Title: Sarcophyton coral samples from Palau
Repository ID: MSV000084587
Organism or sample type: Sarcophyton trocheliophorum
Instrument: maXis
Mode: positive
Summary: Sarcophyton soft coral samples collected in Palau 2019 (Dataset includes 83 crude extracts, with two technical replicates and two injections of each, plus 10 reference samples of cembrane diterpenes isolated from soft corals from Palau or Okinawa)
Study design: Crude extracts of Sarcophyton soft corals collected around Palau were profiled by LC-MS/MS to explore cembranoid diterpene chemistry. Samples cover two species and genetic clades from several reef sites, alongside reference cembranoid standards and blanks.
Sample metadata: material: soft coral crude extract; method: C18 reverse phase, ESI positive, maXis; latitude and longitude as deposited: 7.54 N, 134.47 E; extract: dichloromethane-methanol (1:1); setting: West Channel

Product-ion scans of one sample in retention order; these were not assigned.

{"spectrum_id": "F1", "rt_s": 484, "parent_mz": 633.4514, "Mz": [633.4510,631.4266,133.0734,161.1081,159.0938,630.4214,331.2152,173.1112,145.0759,359.2497,119.0559,267.1947,185.1110,93.0366,171.0947,147.0917,197.1115,121.0716,213.1454,95.0527,211.1285,183.0968], "y": [999,580,572,528,518,459,441,434,414,409,402,366,335,332,328,328,311,308,307,305,303,302]}

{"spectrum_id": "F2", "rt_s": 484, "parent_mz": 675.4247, "Mz": [673.4104,355.1782,675.4258,341.1995,339.1828,371.1751,389.1855,357.1932,387.1701,343.2138,373.1902,343.1796,672.4028,359.2126,356.1820,327.1828,547.5250,325.1301,325.2047,375.2046,372.1794,529.5177], "y": [999,755,748,593,540,534,448,430,404,386,367,338,278,264,258,210,205,203,186,173,172,151]}

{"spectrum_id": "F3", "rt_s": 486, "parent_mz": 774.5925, "Mz": [774.5908,184.0519,104.0758,132.0744,185.0558,86.0623,772.5939,771.5015,124.9715,178.0861,307.2130,518.3444,472.3577,731.5017,105.0794,771.4581,173.1103,771.6185,358.2278], "y": [999,949,185,77,74,22,20,20,17,14,14,13,13,11,11,10,10,10,10]}

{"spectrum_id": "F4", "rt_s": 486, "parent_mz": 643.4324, "Mz": [641.4177,643.4315,357.1948,502.4949,522.5220,518.4901,500.4778,264.2541,520.5052,640.4067,341.1985,262.2369,339.1824,355.1780,358.1952,359.1738,640.5369,338.1743,501.4856,280.2498,519.4933,325.2048], "y": [999,616,248,151,146,137,125,122,118,91,70,70,69,69,53,51,49,46,46,44,42,37]}

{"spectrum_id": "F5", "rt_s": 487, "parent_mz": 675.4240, "Mz": [673.4108,387.1701,355.1784,675.4258,341.1978,371.1736,357.1940,373.1902,343.2150,339.1827,389.1856,343.1792,325.2037,356.1822,359.2065,672.4043,327.1808,372.1794,325.1313,342.2016,340.1898,388.1729], "y": [999,799,763,692,617,488,412,401,397,389,377,357,308,304,279,270,216,190,189,171,167,159]}

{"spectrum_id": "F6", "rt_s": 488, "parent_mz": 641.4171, "Mz": [641.4179,639.4021,500.4787,518.4882,355.1766,339.1820,341.1985,357.1943,338.1738,502.4975,520.5054,262.2397,280.2504,264.2534,519.4913,325.2030,371.1753,501.4817,340.1854,121.0713,625.4270,357.1592], "y": [999,249,179,167,128,124,121,117,98,92,92,84,62,60,58,52,49,41,41,40,38,37]}

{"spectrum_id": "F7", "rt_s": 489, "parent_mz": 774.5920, "Mz": [774.5902,184.0520,104.0761,132.0745,185.0544,178.0862,772.6276,124.9721,86.0610,731.4937,186.0579,105.0792,355.1789,772.5842,473.3635,771.6074], "y": [999,820,175,70,58,17,16,11,11,11,11,10,9,9,8,8]}

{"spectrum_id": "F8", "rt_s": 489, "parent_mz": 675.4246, "Mz": [673.4148,355.1788,675.4228,387.1696,341.1984,357.1923,371.1754,389.1848,356.1830,339.1828,373.1904,325.2011,343.1792,343.2149,672.4052,359.2082,547.5245,340.1861,372.1774,529.5154,325.1320,327.1826], "y": [999,851,751,607,576,529,475,463,426,356,346,340,276,265,240,213,182,173,168,166,157,149]}

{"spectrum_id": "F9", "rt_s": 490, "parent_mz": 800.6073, "Mz": [800.6066,104.0761,184.0522,132.0750,333.2318,178.0864,185.0551,133.0769,105.0783,472.3546,544.3575,798.6324,334.2369,797.6245,305.1964,121.0719,798.5826,86.0626,285.2080,161.1077,267.1931,175.1249], "y": [999,187,177,85,34,19,16,15,12,11,10,9,8,8,8,7,7,7,6,6,6,5]}

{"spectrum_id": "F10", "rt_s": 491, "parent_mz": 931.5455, "Mz": [931.5457,679.3307,566.5480,655.3279,680.3311,567.5516,770.4973,769.4945,929.5536,765.4580,612.5193,656.3303,928.7106,927.7263,135.0539,766.4828,184.0523,157.0758,928.6160,929.6753,299.1457,341.1750], "y": [999,77,54,37,19,17,17,17,16,15,15,15,14,14,12,12,11,11,10,10,10,9]}

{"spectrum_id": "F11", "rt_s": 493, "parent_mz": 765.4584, "Mz": [765.4572,184.0518,489.2425,517.2749,490.2470,518.2789,185.0564,762.5439,104.0751,132.0747,763.5203,133.0737,86.0630,763.4654,762.4677,763.5885,305.2002,124.9703], "y": [999,961,186,118,52,42,37,20,19,15,14,14,14,12,11,10,10,10]}

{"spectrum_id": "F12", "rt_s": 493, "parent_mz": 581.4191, "Mz": [159.0930,581.4169,105.0390,145.0748,305.1989,161.1085,133.0742,171.0943,147.0912,119.0556,157.0769,173.1105,107.0555,169.0791,175.1249,185.1111,209.1127,199.1296,241.1781,259.1898,183.0960,333.2337], "y": [999,967,831,780,778,775,770,736,716,709,670,640,620,600,591,573,560,518,509,492,490,486]}

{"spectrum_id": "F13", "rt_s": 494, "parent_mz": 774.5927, "Mz": [774.5909,184.0519,104.0758,132.0743,185.0563,178.0858,105.0801,772.6258,186.0573,518.3442,124.9723,86.0615,472.3596,771.4806], "y": [999,656,175,78,43,12,11,10,9,9,9,9,7,7]}

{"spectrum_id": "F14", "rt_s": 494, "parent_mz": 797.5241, "Mz": [184.0519,104.0755,132.0748,333.2311,185.0549,178.0859,472.3599,133.0745,544.3613,201.1437,794.5936,161.1093,105.0784,119.0560,334.2324,797.5215,285.2116,359.2489,124.9700,135.0904,159.0922,86.0623], "y": [999,369,172,115,52,44,26,26,26,24,20,20,19,19,18,18,18,18,18,16,16,16]}

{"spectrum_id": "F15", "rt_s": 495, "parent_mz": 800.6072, "Mz": [800.6068,104.0758,184.0520,132.0747,333.2306,185.0566,178.0850,133.0766,105.0796,472.3570,355.1795,544.3619,797.6323,798.6404,86.0626,798.5740,161.1087,135.0885], "y": [999,211,170,86,16,15,14,12,11,11,9,8,6,6,6,6,5,5]}

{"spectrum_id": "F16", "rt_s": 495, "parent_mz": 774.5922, "Mz": [774.5916,184.0522,104.0761,132.0746,185.0553,178.0852,86.0625,518.3457,133.0762,772.5993,186.0564,772.5581,105.0800,771.5008,124.9709,335.2518,731.5060,771.5498], "y": [999,597,155,61,51,16,13,12,10,9,9,8,8,8,7,7,7,6]}

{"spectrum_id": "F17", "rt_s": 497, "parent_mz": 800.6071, "Mz": [800.6070,104.0759,184.0521,132.0749,178.0859,307.2151,185.0545,105.0799,472.3594,133.0777,544.3657,333.2310,86.0626,797.6296,798.5820,798.6353], "y": [999,164,142,80,20,16,15,11,10,8,8,7,6,6,6,5]}

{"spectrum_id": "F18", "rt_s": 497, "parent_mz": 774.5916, "Mz": [774.5908,184.0520,104.0759,132.0747,185.0562,178.0862,518.3434,105.0794,772.6204,86.0618,333.2327,124.9720,186.0565,771.5964,472.3582,133.0751], "y": [999,511,155,68,33,18,11,11,9,9,8,8,6,5,5,5]}

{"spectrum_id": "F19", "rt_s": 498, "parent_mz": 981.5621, "Mz": [981.5612,731.3621,653.3148,732.3693,371.1739,979.6140,679.3284,978.6395,663.3560,977.6447,819.5084,355.1764,979.7213,159.0928,654.3270,217.1052,337.1654,356.1823,121.0737,299.1874,369.2051,659.4194], "y": [999,42,34,29,22,18,12,12,10,10,10,8,8,8,8,8,8,8,8,7,7,7]}

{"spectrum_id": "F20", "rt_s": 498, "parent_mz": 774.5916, "Mz": [774.5910,184.0520,104.0760,132.0753,185.0557,105.0791,178.0853,86.0630,472.3592,518.3433,133.0774,772.6235,186.0566,124.9724,519.3458], "y": [999,451,181,65,26,14,13,13,12,10,9,8,6,6,5]}

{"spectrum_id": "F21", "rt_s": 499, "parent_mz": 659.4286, "Mz": [371.1747,659.4288,657.4163,355.1789,372.1783,373.1894,339.1832,357.1945,341.1984,327.1805,356.1817,656.4120,656.5708,325.2033,343.2134,340.1885,375.2039,327.1476,343.1807,342.2033,374.1947,359.2086], "y": [999,689,366,273,269,176,157,134,126,115,95,88,71,64,61,56,55,49,44,44,43,41]}

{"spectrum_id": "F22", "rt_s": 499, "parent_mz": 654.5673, "Mz": [654.5667,371.1747,355.1787,339.1824,84.9941,339.2425,341.1978,356.1814,357.1948,144.0762,327.1811,652.5464,340.1884,337.1677,338.1760,373.1891,372.1765,257.2340,325.2042,175.0890,398.3192,237.2047], "y": [999,483,392,224,206,170,128,101,89,73,69,68,66,64,64,53,43,43,43,42,39,39]}

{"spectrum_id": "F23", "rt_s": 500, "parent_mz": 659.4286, "Mz": [659.4292,371.1745,657.4166,355.1782,372.1772,373.1894,327.1829,339.1834,341.1988,357.1924,356.1831,656.4092,343.2119,656.5728,343.1794,340.1878,327.1441,375.2050,325.2004,374.1924,328.1853,359.2120], "y": [999,991,259,253,219,153,123,102,102,99,80,62,54,53,46,41,39,34,33,31,29,29]}

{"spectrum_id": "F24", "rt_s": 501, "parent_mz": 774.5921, "Mz": [774.5905,184.0521,104.0759,132.0743,185.0549,307.2143,178.0847,86.0636,105.0801,186.0590,771.5003,772.6169,518.3441,215.1604], "y": [999,712,165,77,58,26,20,15,14,12,10,9,9,8]}

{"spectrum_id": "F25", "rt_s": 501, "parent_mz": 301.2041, "Mz": [175.0890,105.0390,145.0748,107.0545,147.0922,149.0707,157.0777,95.0163,159.0927,131.0583,143.0590,133.0739,93.0369,161.0722,119.0563,171.0949,301.2040,109.0349,189.1048,123.0879,227.1616,135.0906], "y": [999,661,606,575,544,520,464,423,421,413,398,377,355,347,334,320,309,297,294,289,261,255]}

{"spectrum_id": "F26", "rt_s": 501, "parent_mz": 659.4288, "Mz": [659.4282,371.1748,657.4170,355.1789,373.1886,341.1992,372.1783,339.1830,357.1936,656.4101,327.1823,343.2139,356.1838,638.4102,656.5739,340.1862,389.1855,342.2025,375.2067,343.1785,325.1978,374.1922], "y": [999,278,147,96,71,63,60,57,52,48,42,37,27,25,24,24,24,23,20,17,15,15]}

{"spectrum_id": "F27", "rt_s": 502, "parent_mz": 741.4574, "Mz": [741.4575,184.0521,491.2585,307.2155,492.2627,738.5552,739.5565,104.0755,135.0890,215.1609,308.2192,331.2160,173.1105,185.0569,149.1069,355.1804,469.2781,493.2667,161.1085,159.0939,555.4991,133.0739], "y": [999,517,248,89,77,42,32,31,29,25,24,23,21,21,18,18,18,18,16,15,14,14]}

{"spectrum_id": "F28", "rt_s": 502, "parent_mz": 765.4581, "Mz": [765.4579,184.0521,515.2599,491.2577,516.2627,492.2612,763.4974,243.0683,185.0549,517.2648,321.3029,762.4811,307.2139,107.0544,762.5786,185.0215,124.9716,603.3992,135.0918,342.2367,104.0760,355.1806], "y": [999,540,167,161,54,40,37,26,26,12,11,11,10,9,9,8,8,7,7,7,7,6]}

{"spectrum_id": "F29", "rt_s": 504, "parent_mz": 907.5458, "Mz": [907.5442,655.3286,738.4587,905.5999,904.5892,104.0761,184.0530,739.4635,656.3362,851.5518,741.4612,207.9818,309.2286,371.1785,852.5604,493.2754,745.4923,698.4304,887.6070,587.2235,860.5729,740.4638], "y": [999,70,57,52,45,44,42,38,30,28,27,26,25,24,22,22,19,18,18,18,17,17]}

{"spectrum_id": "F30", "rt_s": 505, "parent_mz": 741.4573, "Mz": [184.0520,741.4579,489.2399,493.2739,185.0572,355.1790,738.5588,490.2504,491.2578,494.2780,739.5709,738.4817,739.4937,147.0902,613.5638,681.4810,739.4602,357.1968,124.9719,96.9961,135.0905,359.2865], "y": [999,918,144,85,65,56,41,37,31,30,25,25,24,21,21,21,20,19,18,16,16,16]}

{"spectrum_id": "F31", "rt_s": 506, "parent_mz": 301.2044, "Mz": [175.0899,145.0766,171.0956,133.0746,159.0933,119.0573,105.0389,149.0711,107.0557,109.0352,93.0375,163.0877,161.0737,299.3001,161.1091,143.0584,109.0705,301.2041,173.0750,135.0524,147.0907,157.0762], "y": [999,651,489,461,435,412,403,394,360,335,327,297,296,283,271,265,260,244,236,224,223,222]}

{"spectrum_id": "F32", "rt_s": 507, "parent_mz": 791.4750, "Mz": [791.4734,184.0517,489.2434,788.5975,789.5759,731.5001,490.2458,543.2945,104.0759,544.2887,770.5614,771.5584,132.0737,124.9714,732.5076,185.0594,133.0749,371.1805,355.1778,243.0663,123.0500,787.5900], "y": [999,620,259,142,127,71,63,59,48,43,30,29,29,25,24,24,22,22,19,19,18,18]}

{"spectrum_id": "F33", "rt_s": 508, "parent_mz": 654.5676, "Mz": [654.5672,355.1794,339.1832,371.1750,341.1992,84.9945,338.1739,339.2423,357.1941,337.1684,369.1575,356.1816,353.1657,373.1890,325.1301,340.1876,323.1853,343.2162,144.0759,343.1792,639.4289,327.1830], "y": [999,274,241,193,158,157,152,150,115,85,70,68,67,67,60,57,54,47,46,44,43,42]}

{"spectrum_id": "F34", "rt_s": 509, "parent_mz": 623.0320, "Mz": [623.0314,540.0045,477.9854,558.0180,393.9637,475.9897,455.9815,415.9655,338.1742,413.9722,620.4070,620.9108,621.4152,541.0094,339.1816,331.9438,337.1668,351.9513,457.9785,325.2046,309.2067,371.1758], "y": [999,841,256,250,174,173,148,133,127,115,90,87,85,83,64,59,56,52,52,50,50,48]}

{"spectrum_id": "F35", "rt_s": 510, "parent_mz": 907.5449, "Mz": [907.5432,659.3596,767.4736,660.3676,768.4719,104.0764,904.5991,905.5930,651.3006,698.4255,851.5572,745.4867,184.0521,132.0737,313.2635,588.2368,652.2970,145.0774,311.2487,235.1187,538.5143,390.0305], "y": [999,76,39,37,23,22,16,16,16,16,16,14,14,14,14,12,11,10,10,9,9,8]}

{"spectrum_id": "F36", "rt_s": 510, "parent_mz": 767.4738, "Mz": [767.4738,184.0520,491.2582,517.2740,492.2594,185.0558,518.2815,764.5784,765.4611,333.2330,124.9710,489.2405,765.5097,321.3025,307.2153,159.0923,519.2863,765.5678,135.0898,469.2763,104.0765,215.1607], "y": [999,496,127,87,47,25,22,15,12,12,11,11,10,9,9,9,8,8,8,8,8,7]}

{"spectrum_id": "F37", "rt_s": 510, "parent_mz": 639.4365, "Mz": [516.4752,639.4321,498.4643,355.1791,260.2220,517.4786,499.4674,339.1813,636.4343,334.2999,637.3922,500.4769,338.1753,518.4885,636.5225,109.0707,371.1749,357.1960,123.0891,81.0347,325.2078,337.1658], "y": [999,975,892,446,351,251,242,217,212,197,196,188,161,152,146,135,112,109,104,103,103,97]}

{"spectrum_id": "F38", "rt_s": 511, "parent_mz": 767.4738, "Mz": [767.4730,491.2579,184.0520,517.2748,492.2612,518.2786,333.2311,135.0902,161.1084,307.2141,119.0562,185.0552,243.0686,519.2814,493.2655,469.2766,175.1251,121.0722,331.2163,93.0371,171.0938,185.0199], "y": [999,173,159,130,48,41,21,12,11,9,9,9,8,8,8,7,7,6,6,6,6,6]}

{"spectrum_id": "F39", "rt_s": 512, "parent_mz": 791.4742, "Mz": [791.4739,515.2593,517.2748,184.0529,518.2766,516.2647,788.6041,243.0669,104.0760,789.6017,333.2312,132.0745,789.5084,519.2792,161.1089,493.2783,495.2918,770.5590,629.4166], "y": [999,141,135,71,49,44,23,20,17,14,9,8,8,7,7,6,6,5,5]}

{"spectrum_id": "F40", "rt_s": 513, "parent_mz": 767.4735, "Mz": [767.4731,184.0522,491.2576,517.2741,518.2778,492.2632,333.2325,185.0566,119.0571,307.2143,241.1783,331.2152,93.0370,121.0719,161.1077,159.0926,493.2651,175.1265,215.1616,469.2751,131.0588,173.1101], "y": [999,378,169,138,46,42,34,18,17,15,14,14,14,13,13,13,12,12,10,10,10,10]}

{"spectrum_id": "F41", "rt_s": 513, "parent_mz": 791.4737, "Mz": [791.4739,184.0515,515.2590,517.2745,516.2626,104.0756,518.2784,788.5958,789.6130,789.5433,132.0743,243.0671,772.5703,146.9583,519.2789,731.5001,333.2309,185.0192,770.5699,124.9719,607.5087,161.1097], "y": [999,174,155,155,60,49,44,43,41,27,25,24,11,10,10,9,9,8,7,7,7,7]}

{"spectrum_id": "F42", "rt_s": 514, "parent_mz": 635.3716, "Mz": [321.1715,337.1676,322.1751,339.1823,338.1706,635.3731,633.1501,133.0740,355.1790,175.0903,323.1817,633.4187,633.4742,177.0698,215.1238,313.1678,632.4330,145.0743,147.0918,135.0533,161.0723,93.0354], "y": [999,329,202,76,68,67,61,37,36,35,32,27,25,24,23,23,22,22,21,21,20,20]}

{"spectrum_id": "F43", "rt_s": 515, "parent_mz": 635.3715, "Mz": [321.1712,337.1670,322.1750,633.1509,355.1780,633.4409,339.1818,338.1721,632.4413,147.0913,175.0900,338.2112,159.0936,135.0903,344.2105,95.0530,297.1712,149.0699,133.0741,331.1793,145.0746,199.1275], "y": [999,502,270,150,128,124,105,104,97,81,80,80,77,75,73,72,72,70,68,62,62,62]}

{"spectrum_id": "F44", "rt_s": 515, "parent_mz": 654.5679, "Mz": [654.5674,371.1746,355.1777,339.2424,339.1825,84.9940,356.2125,341.2007,373.1920,357.2136,323.1886,372.1777,652.4760,337.1687,248.1845,338.1741,237.2062,354.1711,353.1617,173.1107,340.2457,651.4210], "y": [999,310,175,160,145,139,126,84,65,61,58,58,56,53,52,45,44,36,35,34,34,32]}

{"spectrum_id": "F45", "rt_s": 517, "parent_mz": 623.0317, "Mz": [623.0322,540.0028,558.0143,477.9854,475.9899,393.9628,455.9819,415.9654,355.1794,331.9434,338.1732,351.9504,413.9706,541.0033,289.9295,457.9836,621.4418,621.3995,337.1691,339.1814,309.2056,353.9450], "y": [999,744,257,224,176,144,118,97,96,95,80,79,71,67,52,48,48,43,42,37,35,35]}

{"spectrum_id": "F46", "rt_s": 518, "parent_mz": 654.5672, "Mz": [654.5665,355.1790,356.2121,534.4850,516.4768,339.2422,262.2380,84.9942,383.1751,371.1740,339.1811,357.2119,341.1978,248.1851,353.1635,373.1898,315.1846,175.0897,133.0738,119.0562,237.2046,149.0714], "y": [999,334,199,164,152,132,124,117,103,102,97,61,60,53,45,44,43,40,40,39,37,36]}

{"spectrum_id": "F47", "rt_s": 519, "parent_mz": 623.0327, "Mz": [623.0330,540.0033,477.9868,558.0131,475.9897,393.9629,455.9827,541.0073,338.1757,415.9650,413.9703,355.1786,351.9483,621.4042,331.9427,339.1809,478.9835,621.4520,289.9333,337.1653,291.9280], "y": [999,742,272,246,168,167,142,112,100,93,87,81,66,61,57,55,50,45,43,39,38]}

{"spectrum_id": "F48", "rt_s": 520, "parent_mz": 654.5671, "Mz": [654.5669,534.4858,516.4749,355.1793,262.2390,84.9938,339.2439,371.1755,339.1824,357.1957,356.1854,296.2466,341.1978,237.2057,340.2466,640.3768,353.1644,338.1752,323.1877,373.1919,651.4283,269.1610], "y": [999,286,243,178,162,140,123,105,83,53,53,53,51,40,40,36,35,34,33,31,30,30]}

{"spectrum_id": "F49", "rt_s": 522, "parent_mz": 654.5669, "Mz": [654.5673,355.1786,516.4737,339.2433,534.4857,84.9943,262.2389,339.1823,371.1751,356.1813,357.1939,340.2455,341.2015,325.1286,373.1889,257.2337,387.1692,398.3169,640.3773,323.1876,144.0757,237.2061], "y": [999,397,153,152,146,140,121,89,89,63,54,49,45,44,43,40,37,36,34,34,33,32]}

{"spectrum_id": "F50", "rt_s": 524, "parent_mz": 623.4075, "Mz": [540.0049,309.2073,477.9853,337.1671,558.0129,297.1930,623.4080,310.2114,338.1728,475.9915,455.9819,393.9638,84.9942,413.9677,415.9680,251.2210,541.0058,339.1807,621.4149,331.9446,177.1419,233.2097], "y": [999,868,404,393,302,283,251,236,228,181,173,170,138,126,118,106,101,98,89,82,80,70]}

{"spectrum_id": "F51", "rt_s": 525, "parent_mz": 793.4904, "Mz": [793.4893,184.0521,491.2591,543.2909,492.2625,790.5886,791.5884,517.2737,544.2945,331.2171,104.0761,359.2485,773.5821,161.1099,772.5764,469.2741,518.2764,135.0898,121.0731,307.2174,493.2642,285.2078], "y": [999,171,163,71,52,42,36,32,25,18,15,14,12,11,10,10,10,10,9,9,9,8]}

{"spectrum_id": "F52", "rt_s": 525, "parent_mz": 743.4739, "Mz": [743.4730,184.0523,491.2591,493.2745,492.2617,494.2797,309.2317,495.2878,740.5703,135.0898,489.2448,355.1799,741.5727,185.0576,740.4811,124.9710,133.0743,215.1599,307.2140,121.0712,161.1084,313.2584], "y": [999,220,132,110,37,30,29,23,11,10,9,9,9,9,8,7,7,7,7,7,7,6]}

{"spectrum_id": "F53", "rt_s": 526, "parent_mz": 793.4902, "Mz": [793.4889,184.0518,790.5858,491.2586,791.5880,517.2754,543.2910,492.2595,772.5760,104.0754,185.0540,135.0905,132.0744,518.2774,737.5497,789.6083,773.5757,544.2899,789.5439,215.1597,493.2662,731.5019], "y": [999,659,149,147,119,79,68,49,44,40,34,27,25,24,24,24,20,20,17,12,12,12]}

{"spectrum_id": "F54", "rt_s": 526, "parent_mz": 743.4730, "Mz": [184.0522,743.4739,491.2578,493.2755,185.0554,741.5762,741.4772,492.2581,740.4944,740.5629,495.2855,309.2299,307.2130,681.4744,489.2452,173.0753,494.2843,518.4934,355.1759,121.0723,123.0520,729.4753], "y": [999,845,111,93,45,39,36,35,33,32,31,30,27,25,23,18,18,15,14,13,12,12]}

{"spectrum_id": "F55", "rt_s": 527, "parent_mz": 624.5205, "Mz": [622.0284,624.5188,540.0040,337.1673,297.1933,338.1741,477.9849,558.0160,84.9940,393.9627,475.9885,455.9845,622.5044,541.0072,413.9708,415.9669,233.2107,331.9441,251.2219,135.0895,195.1544,309.2072], "y": [999,307,117,107,57,46,45,45,38,31,27,24,19,17,16,15,15,15,14,14,13,12]}

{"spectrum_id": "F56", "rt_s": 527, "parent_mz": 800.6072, "Mz": [800.6071,104.0760,132.0748,184.0519,178.0863,105.0787,472.3583,544.3615,86.0633,185.0549,133.0780], "y": [999,195,85,72,16,11,11,10,8,6,5]}

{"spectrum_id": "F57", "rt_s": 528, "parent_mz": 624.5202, "Mz": [622.0285,624.5193,540.0042,297.1928,337.1658,477.9857,558.0157,84.9939,475.9894,455.9828,393.9652,338.1726,413.9701,351.9529,622.5016,541.0051,177.1414,415.9659,251.2208,195.1562,121.0722,144.0755], "y": [999,312,122,50,49,43,37,37,29,27,27,21,19,15,15,15,15,14,14,13,12,12]}

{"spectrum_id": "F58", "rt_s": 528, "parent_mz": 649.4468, "Mz": [647.4313,646.4205,359.2098,313.1670,522.5209,331.1774,343.2134,285.1720,383.1766,163.0526,149.0719,503.4988,315.1862,295.1564,360.2127,649.4407,121.0723,203.1597,147.0917,159.0925,145.0768,133.0739], "y": [999,426,376,359,354,228,225,195,194,164,161,157,144,143,140,134,132,132,132,130,126,123]}

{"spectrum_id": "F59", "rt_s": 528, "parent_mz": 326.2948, "Mz": [282.3018,145.0788,159.0949,131.0589,171.0923,157.0780,133.0715,233.8777,215.8697,119.0556,74.0240,181.0582,95.0520,152.9914], "y": [999,880,827,801,748,715,648,628,615,569,503,496,457,443]}

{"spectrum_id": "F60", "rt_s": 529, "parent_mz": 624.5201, "Mz": [622.0287,624.5198,540.0043,297.1928,622.5038,477.9854,84.9944,558.0161,475.9885,393.9646,177.1417,455.9824,251.2217,338.1745,413.9716,337.1683,195.1545,415.9672,325.2032,233.2085,135.0899,541.0060], "y": [999,357,117,58,43,40,39,38,28,27,25,24,24,21,20,19,18,15,15,15,14,14]}

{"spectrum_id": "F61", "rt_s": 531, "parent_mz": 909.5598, "Mz": [909.5597,659.3620,653.3147,660.3646,747.5080,313.2616,654.3199,748.5091,104.0769,907.5720,661.3717], "y": [999,63,26,20,13,9,9,8,8,6,5]}

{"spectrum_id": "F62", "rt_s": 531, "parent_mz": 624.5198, "Mz": [622.0285,624.5190,540.0038,622.5021,477.9852,558.0128,84.9940,393.9630,338.1742,297.1933,475.9883,455.9822,413.9700,339.1824,415.9671,541.0084,337.1676,331.9429,351.9514,371.1751,144.0770,251.2218], "y": [999,163,121,60,41,28,27,26,25,25,24,18,18,17,17,17,16,11,11,11,11,11]}

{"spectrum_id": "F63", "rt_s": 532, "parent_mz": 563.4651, "Mz": [313.2617,233.1733,314.2657,215.1620,307.2147,135.0904,561.3953,149.1082,310.3000,282.2680,109.0713,95.0519,234.1752,161.1109,239.2211,149.0705,308.2204,131.0581,93.0387,121.0722,107.0535,545.4595], "y": [999,212,201,170,149,136,134,116,93,87,81,70,68,65,65,61,59,50,50,50,48,47]}
